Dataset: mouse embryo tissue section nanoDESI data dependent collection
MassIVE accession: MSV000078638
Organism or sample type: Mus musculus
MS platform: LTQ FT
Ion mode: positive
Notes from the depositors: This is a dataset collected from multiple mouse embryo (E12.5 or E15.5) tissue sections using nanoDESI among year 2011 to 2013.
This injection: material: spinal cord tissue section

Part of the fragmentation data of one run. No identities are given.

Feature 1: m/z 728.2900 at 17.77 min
545.4553 19
603.4694 31
604.3857 11
655.0325 10
667.6050 18
668.5223 27
669.3989 100
670.3293 35
681.6597 9
684.1108 10
685.4369 9
699.0925 14
709.2235 12
710.7524 18

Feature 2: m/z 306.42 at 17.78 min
105.9061 10
149.1654 24
175.1636 18
201.2113 10
226.9866 9
228.2911 11
232.1595 18
247.1963 12
271.0385 13
277.1963 16
278.0750 15
287.2157 29
288.2894 35
289.1576 100

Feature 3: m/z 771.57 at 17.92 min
386.4183 19
501.2923 33
588.4766 23
589.4860 29
595.4269 24
641.2857 19
647.4852 30
711.3507 39
712.5596 100
713.4774 67
726.4326 29
727.3088 26
739.4188 35
752.4720 27

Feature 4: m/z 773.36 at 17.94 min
426.3102 22
489.7285 46
648.5553 32
649.4843 46
675.1122 45
695.4467 21
701.2797 28
712.6639 24
714.2145 100
715.4553 87
718.8724 34
722.2128 32
728.9847 20
739.2427 22

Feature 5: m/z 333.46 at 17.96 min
169.1596 14
171.1223 16
185.2007 19
188.0748 11
204.0173 17
250.9841 14
252.0443 11
254.0402 18
255.2198 10
270.1025 19
275.1294 10
276.3464 13
300.0288 16
316.3046 100

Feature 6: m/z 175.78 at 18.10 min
83.0011 4
86.9810 12
101.0895 3
115.1365 3
119.0502 11
128.9836 100
130.0035 6
131.1501 20
133.1434 12
140.1006 4
143.0960 9
147.1371 10
158.1500 24
159.1071 42

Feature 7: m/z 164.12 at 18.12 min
81.0932 9
85.0284 6
101.0103 8
105.0059 33
107.0537 100
117.0828 15
121.1184 52
123.0335 5
125.9919 7
134.0536 7
135.1113 17
145.0943 91
146.0972 24
147.0058 37

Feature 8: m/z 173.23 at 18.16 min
70.0864 11
89.0489 9
102.1053 5
112.0237 10
114.8683 19
129.0243 11
131.1438 20
132.0887 23
142.0051 6
154.0305 100
155.1181 21

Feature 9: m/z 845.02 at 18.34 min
474.6858 25
543.2866 8
572.3180 13
620.9482 45
651.0875 22
703.8311 40
723.0651 10
746.0679 5
776.9417 49
784.9060 57
785.8245 100
800.4974 15
826.9563 20
827.7921 9

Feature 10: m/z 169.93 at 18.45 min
81.0322 3
88.0507 5
92.9119 4
95.0513 7
99.0720 4
108.9955 9
111.0621 5
123.0272 12
124.1437 2
124.9393 2
133.0690 10
150.9953 100
152.1231 19
153.1159 4

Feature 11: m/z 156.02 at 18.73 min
74.0223 5
80.9570 3
93.0994 11
95.0842 8
96.0802 5
97.0072 11
99.0845 6
108.9781 48
109.8725 8
111.0325 7
119.1137 19
129.0407 4
137.0543 100
138.0551 18

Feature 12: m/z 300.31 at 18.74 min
210.0439 18
211.1419 6
240.2197 16
242.0996 100
253.2060 4
255.2767 3
257.3004 2
267.0539 2
268.2427 5
269.1858 3
271.1830 6
281.1567 6
283.2870 18
284.0719 2
